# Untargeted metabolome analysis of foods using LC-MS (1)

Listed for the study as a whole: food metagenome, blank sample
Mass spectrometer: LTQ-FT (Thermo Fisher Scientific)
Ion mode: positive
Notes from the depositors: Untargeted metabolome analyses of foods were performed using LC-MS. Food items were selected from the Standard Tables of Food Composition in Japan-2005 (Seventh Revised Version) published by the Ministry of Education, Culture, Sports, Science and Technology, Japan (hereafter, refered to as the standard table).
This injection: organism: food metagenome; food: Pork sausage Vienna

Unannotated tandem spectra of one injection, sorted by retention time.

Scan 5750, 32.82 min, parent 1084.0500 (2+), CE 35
strong [>15%]: 1970.406; 1983.529; 998.478; 1026.632; 1931.671; 1641.868; 1000.535; 1512.847; 550.322; 1513.781; 1976.939; 1013.174; 1618.879; 1887.044; 1132.576; 989.109; 1423.556. weak [<15%]: 934.274; 1027.505; 1035.749; 1951.720; 1617.756; 1972.924; 1619.775; 508.363; 991.704; 1230.636; 1424.707.

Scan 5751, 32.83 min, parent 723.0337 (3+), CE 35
strong [>15%]: 685.121; 998.384; 934.290; 666.014; 999.187; 1026.789; 822.125; 935.049. weak [<15%]: 1996.741; 1027.755; 821.399; 660.129; 679.289; 623.573; 1931.632; 1985.945; 666.840; 711.524; 989.580; 1017.694; 694.581; 1973.861; 470.082; 518.406; 686.587; 629.138; 1984.094; 526.332.

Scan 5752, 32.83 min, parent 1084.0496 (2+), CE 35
strong [>15%]: 1855.652; 1945.696; 1990.915; 1985.026; 1963.199; 1641.907; 1969.079; 1998.038; 1948.462; 1906.920; 1992.901. weak [<15%]: 1964.283; 1512.853; 1998.740; 1975.601; 1810.670; 998.219; 1953.152; 1617.760; 1229.633; 1026.606; 1910.623; 1961.376; 1423.643; 1618.776; 1994.240; 1035.680; 1513.898.

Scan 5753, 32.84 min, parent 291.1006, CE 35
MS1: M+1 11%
strong [>15%]: 161.964; 169.979; 144.972. weak [<15%]: 229.148; 273.062; 274.087; 234.069; 245.014; 115.904; 121.841; 257.986; 277.205; 228.283; 165.057; 282.116.

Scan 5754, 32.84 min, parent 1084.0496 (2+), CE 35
strong [>15%]: 1908.001; 1000.570; 998.482; 1903.498; 1026.894; 1617.748; 1513.844; 1618.807; 1642.959; 1966.569; 1641.927; 1512.880; 1988.853; 550.302; 1230.460; 1904.560; 901.556; 929.910; 1036.766; 1987.195; 1909.383; 999.264; 1132.956; 551.438; 938.565; 1424.712; 1423.618; 841.652.

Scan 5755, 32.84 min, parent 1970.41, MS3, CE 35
strong [>15%]: 1914.302; 1954.522; 1922.844; 1967.243; 1960.755; 1927.420; 1929.182. weak [<15%]: 1968.835; 1913.265; 1935.880; 1895.657; 1868.533; 1965.861; 1920.315; 1946.026; 1886.506; 1779.698; 1946.628; 1911.541; 1792.160; 1924.310; 1819.968; 1790.870; 1953.155; 1916.575; 1882.442; 1902.080; 1961.908.

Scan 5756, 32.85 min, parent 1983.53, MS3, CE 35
strong [>15%]: 1950.141; 1898.775; 1917.745; 1865.182; 1954.111. weak [<15%]: 1815.441; 1899.396; 1968.359; 1944.492; 1884.543; 1912.110; 1957.762; 1979.138; 1778.949; 1788.971; 1902.888; 1966.935; 1972.099; 1980.291; 1904.539; 1926.799; 1856.680; 1974.693; 1955.056; 1916.762; 1923.229; 1895.014; 1963.371.

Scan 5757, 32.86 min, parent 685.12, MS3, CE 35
strong [>15%]: 661.227; 518.575; 660.153; 421.508; 469.834; 654.954; 519.480; 628.775; 657.304; 567.847; 662.193; 558.606; 550.239; 557.982; 382.122; 615.724; 629.380; 623.435. weak [<15%]: 633.272; 456.588; 566.864; 324.312; 411.333; 460.707; 586.307; 616.640; 251.811; 654.166.

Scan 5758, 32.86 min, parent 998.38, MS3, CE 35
strong [>15%]: 901.271; 803.968; 804.583. weak [<15%]: 976.247; 892.105; 885.813; 837.504; 878.033; 989.244; 479.541; 904.057; 706.914; 954.135; 746.865; 914.585; 983.852; 950.108; 984.734; 698.339; 979.906; 764.079; 852.674; 756.102; 354.319; 558.795; 704.658; 757.198; 924.868.

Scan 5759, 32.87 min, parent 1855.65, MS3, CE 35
strong [>15%]: 1823.071. weak [<15%]: 1733.888; 1830.111; 1813.975; 1729.949; 1800.014; 1833.292; 1217.332; 1852.902; 1773.151; 1808.506; 1825.133; 1725.098; 1603.700; 1605.257; 1840.778.

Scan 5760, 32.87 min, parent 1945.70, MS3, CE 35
strong [>15%]: 1923.781; 1932.076; 1912.047; 1865.649; 1933.377; 1883.257; 1889.803. weak [<15%]: 1768.108; 1905.037; 1941.020; 1934.144; 1739.124; 1851.718; 1684.129; 1904.060; 1759.121; 1872.632; 1881.305; 1835.196; 1914.834; 1885.782; 1917.127; 1890.851; 1942.564; 1853.827; 1595.332; 1539.973.

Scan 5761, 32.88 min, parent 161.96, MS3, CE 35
strong [>15%]: 144.983. weak [<15%]: 115.875; 134.128.

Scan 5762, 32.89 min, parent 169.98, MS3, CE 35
strong [>15%]: 83.887; 142.040. weak [<15%]: 152.133; 123.656; 124.309.

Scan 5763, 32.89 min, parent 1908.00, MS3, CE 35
strong [>15%]: 1885.877; 1876.917; 1897.500; 1895.481; 1893.390; 1887.797; 1836.736; 1896.431; 1880.618. weak [<15%]: 1798.909; 1362.050; 1691.079; 1879.005; 1724.729; 1883.521; 1903.320; 1704.002; 1720.523; 1875.946; 1898.188; 1752.474; 1784.098; 1681.912; 1834.231; 1874.533; 1904.989; 1865.596; 1881.801.

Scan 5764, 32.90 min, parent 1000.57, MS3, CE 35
strong [>15%]: 943.101; 526.395; 934.315; 382.320; 846.168; 411.352; 655.180; 770.678; 856.710; 637.362; 794.844; 859.597; 783.545; 493.302; 964.679; 850.971; 505.476. weak [<15%]: 769.497; 466.212; 868.869; 888.509; 787.910; 798.151; 892.369.

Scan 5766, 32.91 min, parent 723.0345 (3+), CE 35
strong [>15%]: 684.892; 998.336; 934.245; 821.655; 1990.626; 1026.822; 665.943. weak [<15%]: 1999.123; 1851.432; 623.178; 679.163; 1018.071; 685.695; 1897.083; 1986.463; 711.367; 989.412; 757.196; 1927.866; 469.896; 1953.302; 991.221; 999.152; 526.257; 925.008; 518.475; 301.152; 1966.779.

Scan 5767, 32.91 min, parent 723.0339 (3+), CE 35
strong [>15%]: 1993.486; 998.212; 1935.886; 684.781; 1879.569; 821.622; 1026.720. weak [<15%]: 934.101; 1954.195; 1900.839; 1981.120; 665.754; 1948.367; 1932.518; 1820.876; 1952.830; 1917.450; 711.784; 659.773; 623.087; 1934.354; 1865.041; 1979.593; 1938.475; 1816.320; 1887.426; 934.833; 679.176.

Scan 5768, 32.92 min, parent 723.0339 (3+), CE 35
strong [>15%]: 685.087; 998.794; 934.347; 822.164; 666.071; 998.076; 1026.847. weak [<15%]: 1861.575; 821.475; 1027.697; 935.213; 660.040; 679.149; 999.689; 1958.294; 623.024; 1940.484; 1018.063; 526.328; 711.717; 925.790; 354.247; 989.973; 623.666; 870.235; 1960.234; 1991.622; 991.433.

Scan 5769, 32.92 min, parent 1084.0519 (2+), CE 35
strong [>15%]: 1963.430; 1000.228; 1026.805; 1512.772; 1617.786; 998.088; 1642.044; 1993.505; 1985.939; 1976.687; 550.434; 1035.559; 1423.715; 938.629; 1229.601; 1618.781; 1961.385; 1132.486; 1977.802; 1326.651; 1935.870; 1048.645. weak [<15%]: 1513.891; 1017.992; 900.989; 526.408; 929.468; 1397.773.

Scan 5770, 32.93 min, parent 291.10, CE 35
strong [>15%]: 161.967; 170.001; 144.956; 229.156; 273.037. weak [<15%]: 274.165; 245.158; 234.169; 122.027; 228.053; 84.032.

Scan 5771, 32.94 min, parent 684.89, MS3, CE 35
strong [>15%]: 469.915; 518.493; 558.365; 566.790; 509.479; 655.071; 659.803; 606.602; 673.494; 661.224; 628.984; 586.541; 434.966. weak [<15%]: 519.461; 372.609; 613.489; 456.003; 522.649; 630.403; 422.035; 617.037; 540.556; 275.115; 550.400; 434.303; 328.648; 385.977; 478.586.

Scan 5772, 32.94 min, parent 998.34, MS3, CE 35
strong [>15%]: 901.328; 803.950; 804.603. weak [<15%]: 976.319; 852.713; 949.821; 575.517; 892.712; 828.223; 962.875; 938.615; 848.310; 903.526; 769.613; 941.587; 835.643; 756.844; 892.035; 755.869; 984.320; 536.523; 661.595; 704.365; 452.418; 589.276; 788.737; 707.046; 607.542.

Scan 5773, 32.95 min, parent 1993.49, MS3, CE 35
strong [>15%]: 1939.461; 1971.631; 1991.974; 1926.677; 1777.871; 1952.240; 1817.641; 1936.006; 1872.722; 1922.374; 1919.402; 1913.846; 1910.604; 1924.558. weak [<15%]: 1895.443; 1755.767; 1947.059; 1950.119; 1846.071; 1736.687; 1967.045; 1678.341; 1982.231; 1879.619; 1931.908; 1839.360; 1943.374; 1923.856.

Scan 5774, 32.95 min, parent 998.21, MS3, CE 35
strong [>15%]: 901.035; 804.135; 984.133. weak [<15%]: 891.949; 769.417; 901.762; 852.797; 933.780; 885.683; 497.359; 437.056; 941.740; 903.743; 989.213; 962.648; 949.611; 844.119; 980.641; 755.723; 886.499; 821.890; 447.988; 925.140; 964.628; 575.502; 843.433; 554.478; 479.464.

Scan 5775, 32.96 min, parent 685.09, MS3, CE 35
strong [>15%]: 661.491; 629.005; 518.640; 470.068; 558.344; 421.470; 566.996; 655.622; 606.411; 617.570. weak [<15%]: 372.927; 519.513; 323.270; 673.316; 509.583; 660.205; 455.940; 654.353; 662.367; 629.673; 550.497; 554.030; 540.797; 411.346; 523.402; 567.877; 422.478; 633.624.

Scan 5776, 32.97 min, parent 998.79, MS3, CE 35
strong [>15%]: 901.298; 804.185. weak [<15%]: 892.291; 575.482; 769.490; 804.940; 902.261; 899.040; 737.572; 933.838; 885.250; 914.649; 707.181; 755.453; 903.572; 870.476; 795.335; 980.478; 654.417; 786.757; 984.089; 788.647; 872.734; 904.412; 770.371; 822.014; 802.122; 893.036.

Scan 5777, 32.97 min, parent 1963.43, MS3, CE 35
strong [>15%]: 1911.197; 1927.384; 1790.822; 1935.391; 1957.407; 1912.544; 1885.205; 1884.153; 1892.481; 1952.516; 1780.488; 1832.078. weak [<15%]: 1880.204; 1901.182; 1848.368; 1933.309; 1917.361; 1604.883; 1939.867; 1932.423; 1953.694; 1795.331; 1891.848; 1909.904; 1930.789; 608.482; 1800.650; 1821.147.

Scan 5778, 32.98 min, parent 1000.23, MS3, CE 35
strong [>15%]: 942.756; 797.569; 673.526; 478.551; 919.225; 896.495; 769.225; 903.720; 584.469; 888.202; 867.323.

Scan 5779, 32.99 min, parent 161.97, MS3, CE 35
strong [>15%]: 144.968. weak [<15%]: 115.891.

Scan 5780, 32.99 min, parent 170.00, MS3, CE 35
strong [>15%]: 83.944; 142.045; 123.950. weak [<15%]: 152.006.

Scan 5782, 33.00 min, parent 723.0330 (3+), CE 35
strong [>15%]: 684.929; 998.333; 934.331; 821.643; 1026.820; 665.870. weak [<15%]: 679.042; 1993.101; 623.116; 1950.782; 1018.094; 1984.014; 659.894; 1961.317; 1970.132; 711.627; 686.184; 1985.307; 1916.256; 991.325; 666.670; 1926.953; 1872.707; 1915.543; 617.241; 999.170; 301.213; 354.161.

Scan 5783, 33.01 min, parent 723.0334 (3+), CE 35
strong [>15%]: 684.785; 998.183; 934.218; 821.497; 1026.589; 1928.767; 665.724. weak [<15%]: 623.173; 1993.133; 1845.356; 1947.580; 678.958; 925.199; 757.067; 1995.717; 616.684; 659.918; 685.666; 822.137; 706.677; 1766.121; 354.192; 1949.878; 789.377; 1974.225; 1990.120; 1017.925; 1035.562.

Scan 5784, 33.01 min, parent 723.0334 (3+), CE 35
strong [>15%]: 685.009; 998.755; 934.340; 998.055; 822.142; 1026.835; 666.137; 821.521. weak [<15%]: 623.248; 935.098; 1027.577; 679.083; 1990.592; 925.573; 1960.571; 989.574; 1970.948; 686.184; 660.136; 665.527; 1952.014; 1982.841; 509.301; 1017.844; 1903.625; 301.196; 1996.769; 1919.588.

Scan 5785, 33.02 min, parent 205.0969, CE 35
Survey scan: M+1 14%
strong [>15%]: 188.028.

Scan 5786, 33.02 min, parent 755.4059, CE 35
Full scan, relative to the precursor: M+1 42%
strong [>15%]: 658.378; 407.237; 561.358; 446.464. weak [<15%]: 310.283; 640.447; 737.559; 543.289; 349.362; 678.617; 715.966; 740.719; 708.900; 555.789; 464.348; 726.437; 612.432; 710.058; 571.442; 746.114; 659.432; 744.397; 735.248; 738.552; 618.335; 622.593; 732.274; 213.208.

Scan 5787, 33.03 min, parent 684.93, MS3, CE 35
strong [>15%]: 661.220; 470.250; 421.284; 557.945; 567.152; 617.044; 518.598; 580.436; 550.328; 615.561; 659.868; 509.367; 372.802. weak [<15%]: 460.426; 540.264; 606.602; 666.517; 642.099; 647.825; 551.550; 607.210; 628.899; 482.737; 673.664; 236.876; 661.940; 225.964; 428.488.

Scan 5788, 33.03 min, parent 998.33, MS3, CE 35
strong [>15%]: 901.028; 901.684; 804.251. weak [<15%]: 892.240; 672.649; 914.271; 770.724; 865.585; 769.528; 981.394; 903.588; 887.507; 757.477; 808.069; 721.604; 755.631; 551.228; 529.612; 575.134; 885.559; 989.138; 853.134; 868.154; 916.167; 425.510; 876.290; 886.424; 660.578.

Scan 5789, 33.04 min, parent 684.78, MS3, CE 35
strong [>15%]: 518.526; 470.023; 421.429; 567.036; 659.721; 661.229; 557.765; 623.062; 550.412; 509.587. weak [<15%]: 615.506; 628.938; 558.504; 413.543; 434.475; 266.365; 655.171; 460.789; 552.881; 574.152; 476.837; 385.779; 393.396; 576.707; 452.158; 662.351.

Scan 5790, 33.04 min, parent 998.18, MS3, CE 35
strong [>15%]: 901.285; 804.084. weak [<15%]: 757.100; 899.195; 901.973; 790.071; 949.768; 852.773; 941.673; 755.580; 692.844; 438.788; 886.517; 788.354; 769.264; 917.855; 885.491; 938.399; 479.526; 697.120; 649.557; 529.552; 331.821; 340.215; 759.629; 575.386.

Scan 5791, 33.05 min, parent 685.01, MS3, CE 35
strong [>15%]: 661.338; 421.525; 518.501; 567.072; 470.133; 628.690; 456.036; 610.943. weak [<15%]: 550.513; 606.854; 615.478; 646.135; 626.342; 435.367; 541.612; 434.263; 655.607; 540.589; 411.273; 558.984; 422.543; 647.773; 382.512; 557.933; 437.335; 617.520; 266.040; 552.917.

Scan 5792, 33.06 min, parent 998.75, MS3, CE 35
strong [>15%]: 901.230; 804.015; 804.749; 892.302. weak [<15%]: 902.228; 755.897; 903.622; 853.170; 963.323; 722.029; 960.584; 769.404; 984.138; 707.090; 842.176; 479.351; 788.785; 871.293; 938.772; 862.229; 821.510; 852.477; 811.940; 795.624; 976.717; 689.384; 839.017; 555.415.

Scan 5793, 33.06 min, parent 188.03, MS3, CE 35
strong [>15%]: 145.972. weak [<15%]: 144.068; 170.116; 160.021.

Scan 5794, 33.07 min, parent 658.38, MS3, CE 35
strong [>15%]: 310.277; 561.453; 571.414; 407.302; 464.417; 349.291; 213.136; 543.438. weak [<15%]: 446.392; 515.560; 224.278; 640.211; 612.451; 252.129; 359.118; 418.258; 269.266; 517.539.

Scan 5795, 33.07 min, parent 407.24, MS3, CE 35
strong [>15%]: 213.084; 310.184. weak [<15%]: 292.230; 194.380; 195.341; 399.638; 116.223.

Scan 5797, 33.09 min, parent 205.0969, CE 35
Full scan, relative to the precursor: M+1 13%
strong [>15%]: 188.013.

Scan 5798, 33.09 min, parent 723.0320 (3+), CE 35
strong [>15%]: 684.938; 998.244; 934.267; 1991.261; 821.722; 1026.794; 665.931; 1879.647. weak [<15%]: 1920.453; 1818.477; 623.130; 679.073; 659.840; 1018.107; 580.407; 1984.454; 1993.881; 711.280; 925.792; 1963.153; 686.185; 518.283; 713.545; 870.188; 354.246; 989.493; 301.120; 1957.657.

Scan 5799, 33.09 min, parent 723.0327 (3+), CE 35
strong [>15%]: 684.752; 1949.909; 998.025; 821.542; 934.214; 665.853; 1980.500; 1026.501; 998.715; 1929.136; 1977.011. weak [<15%]: 1984.491; 1917.195; 1985.575; 1975.104; 1017.897; 685.754; 1940.436; 1919.996; 1963.285; 996.878; 989.370; 709.123; 822.260; 895.474; 711.431; 354.293; 1966.317.

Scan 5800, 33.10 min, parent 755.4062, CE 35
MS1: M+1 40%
strong [>15%]: 658.430; 407.361; 561.377; 310.290. weak [<15%]: 349.321; 446.459; 698.269; 640.563; 737.508; 464.295; 543.203; 678.863; 212.783; 706.783; 747.494; 741.389; 564.276; 743.161; 696.068; 608.360; 367.448; 596.588; 725.957; 318.877; 736.363; 252.220; 572.946; 510.411.

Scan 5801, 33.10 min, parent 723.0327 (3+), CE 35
strong [>15%]: 685.016; 998.374; 934.284; 821.712; 1912.484; 1998.066; 1026.840; 1925.363; 665.913; 1877.172. weak [<15%]: 935.044; 999.251; 1993.566; 822.666; 666.532; 1027.641; 623.446; 1018.190; 1947.571; 852.937; 1871.410; 679.126; 1915.774; 925.446; 1990.424; 807.886; 757.332; 823.705.

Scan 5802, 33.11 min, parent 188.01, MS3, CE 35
strong [>15%]: 145.977. weak [<15%]: 144.019; 170.051.

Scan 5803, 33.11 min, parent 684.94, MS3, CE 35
strong [>15%]: 518.500; 628.756; 469.885; 557.726; 661.279; 606.558; 478.474; 504.443; 455.986; 522.583; 566.981; 422.481. weak [<15%]: 421.358; 550.463; 237.740; 254.144; 337.296; 601.675; 354.482; 643.469; 629.557; 372.927; 368.496; 382.387; 674.581; 540.373; 324.105.
